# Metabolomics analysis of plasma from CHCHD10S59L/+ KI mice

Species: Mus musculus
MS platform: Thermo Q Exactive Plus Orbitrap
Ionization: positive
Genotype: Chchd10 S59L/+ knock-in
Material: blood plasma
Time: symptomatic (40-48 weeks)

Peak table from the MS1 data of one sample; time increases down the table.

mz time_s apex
796.522 455 3.7e5
761.591 455 6.4e5
782.572 455 5.7e5
804.541 455 1.8e6
650.478 455 5.8e5
61.041 456 4.7e5
750.604 456 4.3e5
86.097 456 7.0e5
404.298 456 6.1e5
386.779 456 5.7e5
674.478 457 3.6e5
793.572 458 8.6e5
154.098 458 7.7e5
496.318 458 5.4e5
518.300 458 4.2e5
534.274 458 3.9e5
86.097 458 8.8e5
802.526 458 1.1e6
567.239 459 1.0e6
720.484 460 6.1e5
380.257 460 5.4e5
712.457 461 4.3e5
503.397 461 3.7e5
746.499 461 6.3e5
182.986 462 4.2e5
758.572 462 1.8e6
786.604 462 1.1e6
760.587 462 8.4e5
784.588 462 4.5e5
131.082 463 2.2e6
714.473 463 6.0e5
732.484 463 5.7e5
622.446 464 9.5e5
692.452 464 1.0e6
84.082 465 4.9e5
484.316 466 1.0e6
716.488 466 5.7e5
500.290 466 4.8e5
834.588 466 4.4e5
462.334 466 9.4e5
